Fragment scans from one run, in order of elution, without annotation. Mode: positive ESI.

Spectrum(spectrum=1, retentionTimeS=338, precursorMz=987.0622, productMz=np.array([245.1115, 246.1165, 342.1801, 355.1588, 373.1671, 455.2648, 583.3233, 584.3233, 827.4324, 828.4327]), rel_int=np.array([100, 12, 9, 7, 5, 9, 33, 11, 21, 11]))

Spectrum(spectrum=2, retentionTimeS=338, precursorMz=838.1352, productMz=np.array([245.1118, 246.1147, 340.1602, 453.2439, 455.2643, 583.3229, 584.3267, 653.3616, 821.4178, 827.4300]), rel_int=np.array([100, 12, 17, 15, 15, 33, 12, 17, 24, 15]))

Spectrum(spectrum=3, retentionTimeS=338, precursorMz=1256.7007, productMz=np.array([245.1118, 453.2453, 455.2640, 583.3226, 584.3257, 635.3507, 653.3621, 654.3662, 827.4317, 828.4335]), rel_int=np.array([81, 13, 14, 50, 18, 11, 45, 16, 100, 47]))

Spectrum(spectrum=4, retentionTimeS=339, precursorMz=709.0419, productMz=np.array([155.1154, 183.1093, 183.1474, 200.1367, 211.1422, 229.1560, 245.1108, 632.9976, 633.3339, 633.6625]), rel_int=np.array([25, 34, 49, 100, 31, 46, 33, 49, 62, 41]))

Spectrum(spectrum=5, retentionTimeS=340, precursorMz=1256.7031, productMz=np.array([245.1114, 455.2636, 583.3231, 584.3279, 635.3519, 653.3621, 654.3658, 827.4305, 828.4338, 926.5005]), rel_int=np.array([90, 12, 51, 17, 14, 41, 17, 100, 41, 12]))

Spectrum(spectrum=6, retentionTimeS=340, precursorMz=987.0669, productMz=np.array([245.1114, 246.1143, 342.1801, 373.1657, 455.2658, 583.3210, 584.3242, 751.4268, 827.4277, 828.4310]), rel_int=np.array([100, 11, 8, 5, 11, 30, 11, 6, 25, 10]))

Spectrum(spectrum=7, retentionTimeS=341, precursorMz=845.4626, productMz=np.array([226.1180, 245.1117, 246.1133, 340.1603, 453.2445, 455.2628, 583.3242, 653.3581, 827.4279, 843.3995]), rel_int=np.array([11, 77, 9, 11, 10, 13, 21, 15, 11, 100]))

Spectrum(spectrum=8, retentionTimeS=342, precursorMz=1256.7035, productMz=np.array([245.1114, 455.2640, 583.3212, 584.3275, 653.3625, 654.3663, 827.4310, 828.4323, 829.4334, 1032.6095]), rel_int=np.array([81, 15, 47, 17, 36, 13, 100, 49, 12, 12]))

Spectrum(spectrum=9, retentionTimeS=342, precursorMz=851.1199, productMz=np.array([226.1176, 229.1539, 245.1110, 340.1635, 453.2455, 583.3230, 749.9222, 783.7414, 784.0826, 784.4108]), rel_int=np.array([47, 40, 100, 54, 30, 30, 26, 32, 33, 28]))

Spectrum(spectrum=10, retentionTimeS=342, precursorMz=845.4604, productMz=np.array([226.1156, 229.1547, 245.1128, 340.1597, 453.2437, 455.2608, 583.3230, 653.3621, 827.4301, 843.4010]), rel_int=np.array([11, 13, 83, 14, 16, 14, 23, 14, 13, 100]))

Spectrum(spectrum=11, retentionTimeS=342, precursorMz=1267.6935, productMz=np.array([245.1121, 453.2463, 583.3219, 636.3323, 653.3618, 654.3633, 827.4330, 828.4373, 829.4362, 1267.6893]), rel_int=np.array([100, 34, 62, 23, 62, 20, 97, 53, 24, 45]))

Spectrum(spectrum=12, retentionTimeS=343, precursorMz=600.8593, productMz=np.array([110.0705, 127.0849, 155.0800, 183.1485, 229.1538, 230.1562, 251.1479, 284.1298, 392.2193, 461.2892]), rel_int=np.array([39, 15, 25, 19, 100, 19, 17, 12, 13, 16]))

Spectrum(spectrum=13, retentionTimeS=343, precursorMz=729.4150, productMz=np.array([199.1073, 200.1377, 217.1304, 227.0989, 229.1160, 229.1525, 245.1136, 344.1811, 583.3178, 638.3578]), rel_int=np.array([49, 57, 35, 62, 44, 45, 66, 100, 81, 37]))

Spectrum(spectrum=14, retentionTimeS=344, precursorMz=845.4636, productMz=np.array([229.1536, 245.1100, 246.1173, 342.1852, 453.2481, 455.2705, 583.3242, 635.3471, 653.3684, 843.3987]), rel_int=np.array([36, 100, 17, 16, 17, 17, 31, 18, 19, 93]))

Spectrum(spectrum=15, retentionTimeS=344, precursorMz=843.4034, productMz=np.array([229.1531, 245.1119, 340.1606, 453.2389, 455.2628, 583.3240, 584.3167, 638.3437, 653.3525, 843.4052]), rel_int=np.array([17, 97, 15, 11, 18, 22, 17, 14, 13, 100]))

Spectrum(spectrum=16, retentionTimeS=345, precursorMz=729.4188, productMz=np.array([199.1071, 200.1374, 227.1014, 228.1356, 245.1247, 342.1779, 344.1825, 455.2671, 583.3239, 638.3538]), rel_int=np.array([38, 100, 57, 24, 24, 41, 78, 33, 75, 28]))

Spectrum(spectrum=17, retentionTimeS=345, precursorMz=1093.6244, productMz=np.array([227.1008, 344.1808, 345.1837, 455.2640, 472.2391, 583.3236, 584.3295, 926.5016, 927.5082, 1032.6208]), rel_int=np.array([20, 100, 17, 8, 7, 22, 9, 41, 22, 7]))

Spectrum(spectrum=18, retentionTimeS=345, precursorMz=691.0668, productMz=np.array([199.1052, 211.1431, 227.1009, 229.1541, 245.1239, 342.1854, 344.1801, 455.2617, 583.3281, 584.3300]), rel_int=np.array([32, 55, 60, 33, 46, 58, 81, 35, 100, 45]))

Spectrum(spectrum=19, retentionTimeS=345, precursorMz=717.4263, productMz=np.array([197.1284, 199.1102, 227.1021, 229.1180, 229.1545, 310.2133, 344.1788, 409.2791, 583.3298, 584.3229]), rel_int=np.array([24, 33, 35, 27, 33, 33, 100, 40, 34, 26]))

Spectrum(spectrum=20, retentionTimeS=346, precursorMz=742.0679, productMz=np.array([155.1158, 183.1116, 183.1482, 200.1378, 228.1360, 230.1122, 344.1834, 666.0356, 666.3470, 666.6953]), rel_int=np.array([16, 19, 21, 100, 16, 11, 15, 26, 23, 19]))

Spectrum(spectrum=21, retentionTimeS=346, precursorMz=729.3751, productMz=np.array([199.1244, 200.1087, 200.1521, 227.0689, 227.1108, 342.1245, 344.1326, 344.1878, 583.2380, 583.3450]), rel_int=np.array([47, 86, 99, 56, 55, 39, 97, 100, 80, 71]))

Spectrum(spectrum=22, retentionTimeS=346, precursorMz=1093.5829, productMz=np.array([227.0754, 227.0989, 344.1422, 344.1880, 583.2540, 583.2935, 583.3292, 926.3597, 926.5089, 926.5478]), rel_int=np.array([27, 30, 100, 99, 22, 23, 25, 34, 36, 35]))

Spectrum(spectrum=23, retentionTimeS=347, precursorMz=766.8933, productMz=np.array([344.1489, 344.1823, 381.1643, 381.2231, 409.1601, 409.2050, 508.2313, 508.2794, 583.2557, 583.3259]), rel_int=np.array([75, 73, 37, 39, 100, 82, 81, 75, 66, 70]))

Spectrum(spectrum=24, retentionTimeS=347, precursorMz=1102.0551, productMz=np.array([227.0876, 344.1656, 345.1739, 583.3082, 926.4144, 926.4902, 927.4304, 927.5022, 990.5230, 991.0573]), rel_int=np.array([25, 100, 16, 27, 35, 37, 19, 18, 19, 17]))

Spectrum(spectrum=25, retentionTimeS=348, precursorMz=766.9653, productMz=np.array([169.1292, 227.0882, 310.1295, 344.1574, 381.1950, 409.1902, 455.2455, 508.2459, 583.2968, 584.2874]), rel_int=np.array([51, 34, 31, 81, 50, 100, 27, 70, 72, 25]))

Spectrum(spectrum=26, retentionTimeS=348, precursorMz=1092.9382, productMz=np.array([199.0945, 227.0892, 229.1045, 344.1631, 345.1645, 455.2410, 583.3019, 584.2972, 926.4510, 927.4513]), rel_int=np.array([9, 27, 8, 100, 18, 10, 26, 8, 31, 17]))

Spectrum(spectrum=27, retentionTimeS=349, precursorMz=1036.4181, productMz=np.array([227.0888, 229.1061, 344.1621, 345.1648, 455.2370, 472.2116, 583.2892, 584.2960, 926.4490, 927.4525]), rel_int=np.array([18, 7, 100, 17, 7, 8, 21, 7, 27, 14]))

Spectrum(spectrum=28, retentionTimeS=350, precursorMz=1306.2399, productMz=np.array([227.1015, 344.1803, 345.1813, 472.2385, 583.3243, 584.3259, 653.3600, 654.3635, 926.5003, 927.5032]), rel_int=np.array([19, 100, 15, 15, 32, 13, 37, 13, 85, 42]))

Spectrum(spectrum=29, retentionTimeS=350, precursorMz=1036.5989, productMz=np.array([199.1064, 227.1004, 344.1802, 345.1835, 455.2628, 472.2381, 583.3236, 584.3245, 926.4980, 927.5035]), rel_int=np.array([8, 23, 100, 19, 7, 9, 23, 8, 29, 17]))

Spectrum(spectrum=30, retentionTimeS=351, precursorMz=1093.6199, productMz=np.array([227.1018, 344.1800, 345.1824, 472.2408, 583.3225, 584.3229, 926.4972, 927.5047, 928.5014, 1032.6166]), rel_int=np.array([23, 100, 18, 8, 27, 7, 42, 24, 7, 7]))

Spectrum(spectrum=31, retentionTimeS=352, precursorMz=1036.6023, productMz=np.array([199.1048, 227.1013, 342.1795, 344.1805, 345.1831, 455.2649, 583.3252, 751.4418, 926.4998, 927.5007]), rel_int=np.array([8, 20, 7, 100, 17, 7, 23, 7, 25, 11]))

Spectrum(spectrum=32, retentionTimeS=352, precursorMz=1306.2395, productMz=np.array([227.0991, 344.1790, 345.1856, 472.2336, 583.3282, 653.3621, 654.3638, 926.5013, 927.4954, 928.5002]), rel_int=np.array([26, 100, 17, 15, 40, 37, 16, 85, 29, 18]))

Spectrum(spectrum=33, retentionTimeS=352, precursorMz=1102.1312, productMz=np.array([227.0981, 344.1804, 365.2134, 583.3203, 594.3262, 926.4922, 927.5072, 1083.5565, 1084.5514, 1085.5605]), rel_int=np.array([20, 90, 17, 18, 20, 42, 19, 100, 51, 20]))

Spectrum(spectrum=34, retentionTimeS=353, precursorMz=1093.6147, productMz=np.array([227.1000, 344.1804, 345.1856, 455.2568, 583.3257, 584.3237, 926.4977, 927.4963, 1032.6212, 1033.6176]), rel_int=np.array([17, 100, 15, 6, 24, 9, 38, 19, 6, 6]))

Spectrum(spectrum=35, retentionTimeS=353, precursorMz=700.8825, productMz=np.array([155.0778, 183.1483, 211.1422, 217.1318, 227.1031, 229.1515, 245.1163, 286.1734, 344.1837, 383.2278]), rel_int=np.array([23, 38, 22, 20, 16, 100, 22, 24, 15, 49]))

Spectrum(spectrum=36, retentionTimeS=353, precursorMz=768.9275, productMz=np.array([211.1424, 227.1024, 228.1318, 229.1548, 245.1122, 342.1801, 344.1770, 455.2629, 583.3257, 584.3100]), rel_int=np.array([18, 34, 21, 23, 100, 21, 49, 26, 50, 16]))

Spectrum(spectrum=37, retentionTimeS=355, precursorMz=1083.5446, productMz=np.array([227.1079, 245.1030, 337.2165, 344.1844, 365.2109, 609.3271, 719.3093, 719.3535, 839.4251, 1055.5226]), rel_int=np.array([45, 67, 72, 62, 100, 70, 49, 54, 51, 53]))

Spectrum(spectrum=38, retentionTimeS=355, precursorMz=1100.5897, productMz=np.array([245.1167, 337.2208, 344.1798, 365.2166, 583.3163, 609.3444, 926.5063, 1083.5533, 1084.5569, 1085.5592]), rel_int=np.array([7, 7, 21, 11, 12, 6, 7, 100, 52, 16]))

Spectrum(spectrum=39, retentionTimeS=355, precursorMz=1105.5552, productMz=np.array([227.1023, 245.1171, 344.1805, 345.1821, 583.3219, 584.3265, 926.4997, 927.5048, 1084.5522, 1085.5594]), rel_int=np.array([17, 16, 100, 15, 24, 15, 24, 20, 33, 27]))

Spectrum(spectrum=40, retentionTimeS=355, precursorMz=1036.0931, productMz=np.array([245.1126, 246.1134, 344.1787, 583.3228, 584.3282, 638.3481, 827.4335, 828.4418, 1032.6045, 1033.6045]), rel_int=np.array([100, 17, 22, 48, 22, 20, 36, 17, 28, 15]))

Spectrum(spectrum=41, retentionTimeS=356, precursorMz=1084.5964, productMz=np.array([227.1003, 344.1797, 345.1824, 365.2149, 583.3237, 584.3246, 638.3494, 926.4952, 927.5003, 1032.6154]), rel_int=np.array([20, 100, 15, 17, 44, 14, 27, 43, 22, 23]))

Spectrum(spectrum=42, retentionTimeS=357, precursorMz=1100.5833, productMz=np.array([344.1782, 365.2174, 577.2935, 609.3380, 719.3453, 839.4371, 926.4976, 1083.5564, 1084.5580, 1085.5522]), rel_int=np.array([14, 9, 6, 7, 5, 5, 7, 100, 55, 22]))

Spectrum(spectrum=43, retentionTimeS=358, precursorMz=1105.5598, productMz=np.array([183.1529, 227.1106, 229.1595, 337.2272, 344.1872, 583.3483, 1084.5739, 1085.5795, 1086.5967, 1105.5640]), rel_int=np.array([3, 3, 2, 2, 6, 4, 10, 7, 3, 100]))

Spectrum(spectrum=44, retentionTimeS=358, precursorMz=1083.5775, productMz=np.array([337.2345, 344.1884, 365.2272, 583.3476, 609.3375, 638.3663, 839.4412, 926.5471, 1055.5638, 1083.5864]), rel_int=np.array([19, 49, 17, 16, 18, 10, 12, 15, 10, 100]))

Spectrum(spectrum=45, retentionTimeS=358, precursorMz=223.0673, productMz=np.array([133.0134, 151.0250, 164.9878, 191.0047, 192.0035, 207.0377, 208.0329, 209.0112, 210.0145, 211.0106]), rel_int=np.array([12, 10, 11, 100, 23, 90, 16, 39, 24, 10]))

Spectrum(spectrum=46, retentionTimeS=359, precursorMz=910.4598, productMz=np.array([229.1527, 244.1430, 245.1295, 286.1699, 344.1968, 383.2282, 385.2441, 797.3386, 797.3757, 799.3578]), rel_int=np.array([89, 53, 64, 52, 100, 60, 55, 59, 89, 69]))

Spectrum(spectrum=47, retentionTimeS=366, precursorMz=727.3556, productMz=np.array([116.0683, 183.1477, 211.1449, 212.1462, 326.2058, 374.1606, 375.1634, 402.1559, 403.1570, 499.2057]), rel_int=np.array([11, 35, 49, 11, 28, 100, 26, 39, 10, 11]))

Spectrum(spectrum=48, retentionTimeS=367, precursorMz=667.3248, productMz=np.array([213.0672, 215.1488, 264.1123, 265.1118, 292.1062, 293.1087, 333.1713, 540.0064, 622.0260, 623.0350]), rel_int=np.array([8, 6, 55, 5, 68, 20, 14, 5, 100, 9]))

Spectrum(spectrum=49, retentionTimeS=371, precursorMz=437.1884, productMz=np.array([111.0509, 151.0676, 220.1674, 249.1610, 297.0864, 303.1115, 304.1110, 327.2796, 434.2919, 437.1924]), rel_int=np.array([5, 6, 7, 5, 6, 13, 7, 5, 8, 100]))

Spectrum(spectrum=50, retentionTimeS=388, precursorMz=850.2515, productMz=np.array([223.0626, 299.0566, 341.0243, 355.0723, 356.0726, 357.0633, 359.0234, 371.0969, 429.0852, 445.1219]), rel_int=np.array([30, 29, 23, 100, 41, 29, 30, 33, 30, 22]))

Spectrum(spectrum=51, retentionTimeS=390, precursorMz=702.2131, productMz=np.array([223.0623, 281.0495, 285.0082, 299.0600, 341.0179, 355.0684, 356.0680, 359.0254, 371.1011, 429.0877]), rel_int=np.array([46, 21, 26, 48, 21, 100, 27, 39, 21, 25]))

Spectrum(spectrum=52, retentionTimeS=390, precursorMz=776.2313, productMz=np.array([223.0632, 281.0485, 285.0091, 299.0612, 341.0160, 355.0681, 356.0709, 359.0277, 371.1016, 429.0865]), rel_int=np.array([30, 25, 20, 44, 20, 100, 34, 19, 31, 25]))

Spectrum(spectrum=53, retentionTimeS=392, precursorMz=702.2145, productMz=np.array([223.0617, 285.0110, 299.0603, 341.0182, 355.0701, 356.0682, 357.0698, 359.0298, 371.1003, 429.0891]), rel_int=np.array([31, 22, 29, 23, 100, 33, 18, 36, 21, 22]))

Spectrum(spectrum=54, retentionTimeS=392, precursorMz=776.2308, productMz=np.array([223.0622, 281.0488, 285.0087, 299.0603, 355.0688, 356.0674, 357.0676, 359.0281, 371.0987, 429.0868]), rel_int=np.array([29, 17, 19, 29, 100, 30, 13, 27, 24, 18]))

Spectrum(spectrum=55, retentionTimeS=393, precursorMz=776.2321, productMz=np.array([223.0619, 281.0511, 285.0121, 299.0627, 355.0696, 356.0673, 357.0661, 359.0283, 371.1024, 429.0861]), rel_int=np.array([24, 14, 16, 30, 100, 19, 15, 26, 16, 23]))

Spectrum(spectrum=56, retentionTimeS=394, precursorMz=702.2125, productMz=np.array([223.0611, 225.0411, 281.0500, 299.0610, 341.0194, 355.0684, 356.0669, 359.0288, 371.1013, 429.0845]), rel_int=np.array([37, 27, 20, 40, 27, 100, 25, 36, 21, 25]))

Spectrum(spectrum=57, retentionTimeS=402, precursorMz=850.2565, productMz=np.array([281.0528, 299.0595, 341.0225, 355.0692, 356.0714, 357.0687, 359.0267, 371.0996, 429.0852, 430.0862]), rel_int=np.array([15, 21, 12, 100, 17, 12, 24, 33, 16, 15]))

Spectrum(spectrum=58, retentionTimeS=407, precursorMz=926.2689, productMz=np.array([223.0629, 299.0641, 341.0149, 355.0700, 356.0690, 357.0678, 359.0251, 371.1016, 429.0912, 430.0876]), rel_int=np.array([29, 37, 14, 100, 37, 27, 31, 52, 27, 25]))

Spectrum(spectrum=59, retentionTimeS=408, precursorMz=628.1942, productMz=np.array([223.0619, 225.0415, 266.9974, 281.0498, 285.0081, 299.0602, 355.0685, 356.0689, 359.0253, 371.1006]), rel_int=np.array([53, 31, 20, 21, 39, 48, 100, 35, 21, 18]))

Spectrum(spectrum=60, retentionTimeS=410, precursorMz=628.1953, productMz=np.array([223.0610, 225.0409, 281.0491, 285.0083, 299.0607, 355.0679, 356.0712, 357.0650, 359.0276, 371.0958]), rel_int=np.array([47, 31, 19, 29, 38, 100, 30, 15, 18, 13]))

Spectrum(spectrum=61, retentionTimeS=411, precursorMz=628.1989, productMz=np.array([223.0632, 224.0636, 225.0406, 266.9984, 285.0103, 299.0609, 300.0560, 355.0669, 356.0723, 359.0266]), rel_int=np.array([51, 16, 34, 19, 25, 41, 19, 100, 29, 17]))

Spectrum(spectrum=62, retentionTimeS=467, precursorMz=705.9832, productMz=np.array([224.1399, 351.0903, 386.9282, 538.0145, 582.0206, 602.0214, 634.3260, 644.0101, 645.0156, 689.9886]), rel_int=np.array([7, 5, 6, 8, 8, 8, 5, 100, 19, 6]))

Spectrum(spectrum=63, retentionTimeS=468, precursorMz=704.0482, productMz=np.array([182.0998, 226.1624, 326.7641, 332.0164, 356.8407, 384.9691, 436.0392, 602.0246, 644.0134, 645.0087]), rel_int=np.array([6, 6, 5, 5, 5, 5, 4, 5, 100, 12]))

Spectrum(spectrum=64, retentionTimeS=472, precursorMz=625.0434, productMz=np.array([331.9531, 393.9682, 455.9850, 475.9916, 477.9877, 540.0052, 541.0100, 558.0186, 622.0286, 623.0323]), rel_int=np.array([2, 3, 2, 3, 4, 13, 3, 5, 100, 30]))

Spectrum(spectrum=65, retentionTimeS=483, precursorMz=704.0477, productMz=np.array([84.0413, 320.9287, 395.0311, 582.0220, 602.0275, 622.0095, 644.0088, 645.0218, 646.0203, 685.8691]), rel_int=np.array([5, 5, 6, 10, 5, 7, 100, 13, 5, 5]))

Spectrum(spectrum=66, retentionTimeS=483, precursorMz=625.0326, productMz=np.array([393.9704, 413.9765, 455.9877, 475.9952, 477.9878, 540.0056, 541.0108, 558.0141, 622.0289, 623.0319]), rel_int=np.array([3, 2, 3, 3, 4, 13, 3, 4, 100, 29]))

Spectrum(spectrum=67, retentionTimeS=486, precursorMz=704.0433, productMz=np.array([384.0238, 481.7122, 487.9500, 494.8407, 540.0068, 602.0341, 603.0405, 622.0187, 644.0099, 645.0138]), rel_int=np.array([4, 4, 4, 4, 4, 11, 4, 5, 100, 35]))

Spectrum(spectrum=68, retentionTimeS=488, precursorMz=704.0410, productMz=np.array([84.9105, 303.9465, 548.9545, 602.0251, 622.0262, 643.8400, 644.0083, 645.0180, 646.0041, 679.9775]), rel_int=np.array([6, 4, 4, 9, 6, 4, 100, 23, 6, 4]))

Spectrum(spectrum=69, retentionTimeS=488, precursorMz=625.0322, productMz=np.array([393.9684, 413.9779, 455.9867, 475.9906, 477.9884, 540.0048, 541.0060, 558.0151, 622.0283, 623.0324]), rel_int=np.array([3, 2, 2, 3, 5, 12, 2, 4, 100, 28]))

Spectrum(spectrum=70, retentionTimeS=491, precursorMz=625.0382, productMz=np.array([393.9672, 413.9755, 455.9852, 475.9925, 477.9894, 540.0054, 541.0110, 558.0186, 622.0287, 623.0319]), rel_int=np.array([2, 2, 2, 3, 4, 13, 3, 4, 100, 29]))

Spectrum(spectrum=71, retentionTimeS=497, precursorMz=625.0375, productMz=np.array([393.9696, 413.9761, 455.9839, 475.9912, 477.9862, 540.0056, 541.0082, 558.0146, 622.0289, 623.0320]), rel_int=np.array([3, 2, 2, 3, 5, 12, 3, 4, 100, 29]))

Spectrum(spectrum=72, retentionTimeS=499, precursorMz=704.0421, productMz=np.array([84.0696, 317.8853, 395.7802, 408.8287, 475.8918, 582.0169, 602.0293, 622.0265, 644.0073, 645.0137]), rel_int=np.array([6, 4, 4, 6, 5, 6, 18, 4, 100, 6]))

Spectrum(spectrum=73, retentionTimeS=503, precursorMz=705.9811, productMz=np.array([171.0038, 381.0934, 582.0075, 602.0088, 622.0218, 644.0096, 645.0048, 646.0090, 685.9623, 705.9826]), rel_int=np.array([6, 5, 8, 20, 5, 100, 18, 7, 8, 11]))

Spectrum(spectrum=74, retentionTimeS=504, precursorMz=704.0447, productMz=np.array([84.0750, 387.1488, 568.3102, 582.0078, 602.0192, 617.9457, 644.0085, 645.0205, 663.4553, 685.9788]), rel_int=np.array([6, 5, 5, 5, 12, 5, 100, 18, 6, 7]))

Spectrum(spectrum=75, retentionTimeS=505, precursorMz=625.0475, productMz=np.array([393.9672, 415.9722, 455.9852, 475.9981, 477.9899, 540.0067, 541.0137, 558.0184, 622.0287, 623.0313]), rel_int=np.array([2, 2, 3, 2, 4, 11, 2, 3, 100, 30]))

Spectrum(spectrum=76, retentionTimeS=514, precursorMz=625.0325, productMz=np.array([393.9672, 413.9741, 455.9850, 475.9914, 477.9863, 540.0023, 541.0076, 558.0120, 622.0254, 623.0278]), rel_int=np.array([3, 2, 2, 3, 5, 13, 3, 4, 100, 31]))

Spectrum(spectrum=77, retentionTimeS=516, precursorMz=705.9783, productMz=np.array([622.0265, 643.9131, 644.0073, 645.0149]), rel_int=np.array([7, 5, 100, 11]))

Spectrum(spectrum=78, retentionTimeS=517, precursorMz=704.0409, productMz=np.array([84.0760, 127.0189, 328.1562, 374.8842, 435.1818, 467.1873, 602.0397, 603.0170, 644.0088, 645.0112]), rel_int=np.array([5, 6, 5, 6, 6, 6, 14, 11, 100, 20]))

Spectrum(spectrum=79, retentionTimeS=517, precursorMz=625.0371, productMz=np.array([393.9689, 413.9755, 455.9899, 475.9930, 477.9869, 540.0074, 541.0107, 558.0189, 622.0289, 623.0319]), rel_int=np.array([3, 2, 3, 3, 5, 13, 3, 4, 100, 30]))

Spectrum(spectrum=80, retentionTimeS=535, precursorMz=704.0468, productMz=np.array([324.9378, 493.9875, 505.8324, 525.9555, 582.0103, 602.0146, 621.9566, 643.9236, 644.0060, 645.0096]), rel_int=np.array([5, 5, 5, 6, 6, 9, 6, 8, 100, 13]))

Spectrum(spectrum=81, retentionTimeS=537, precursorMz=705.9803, productMz=np.array([84.0813, 367.9797, 601.9990, 622.0351, 644.0056, 644.9996, 685.9274, 685.9943, 705.9810]), rel_int=np.array([7, 7, 14, 11, 100, 15, 5, 6, 28]))

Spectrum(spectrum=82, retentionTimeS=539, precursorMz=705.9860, productMz=np.array([117.8650, 414.9718, 539.9957, 575.9786, 601.9739, 602.0404, 643.9066, 644.0111, 645.0092, 686.0094]), rel_int=np.array([6, 4, 4, 5, 5, 12, 5, 100, 16, 8]))

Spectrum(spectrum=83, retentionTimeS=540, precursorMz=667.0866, productMz=np.array([364.9799, 415.9040, 540.0060, 558.0093, 621.9432, 622.0151, 622.0361, 623.0186, 623.0726, 624.0404]), rel_int=np.array([2, 3, 7, 4, 3, 100, 100, 15, 10, 3]))

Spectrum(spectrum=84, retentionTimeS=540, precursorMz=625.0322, productMz=np.array([393.9695, 413.9826, 455.9831, 475.9926, 477.9863, 540.0089, 541.0060, 558.0163, 622.0274, 623.0319]), rel_int=np.array([2, 2, 2, 3, 3, 10, 3, 4, 100, 30]))

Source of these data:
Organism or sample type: Staphylococcus aureus
MS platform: impact
Study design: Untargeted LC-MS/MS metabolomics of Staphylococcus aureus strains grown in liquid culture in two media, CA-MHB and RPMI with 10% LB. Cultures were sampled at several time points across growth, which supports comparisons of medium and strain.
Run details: strain: LAC; method: positive polarity, MS2; medium: CA-MHB; time: 0.5 h
Study: U01 Untargeted tandem-MS-based metabolomics of multiple Staphylococcus aureus strains
Tags: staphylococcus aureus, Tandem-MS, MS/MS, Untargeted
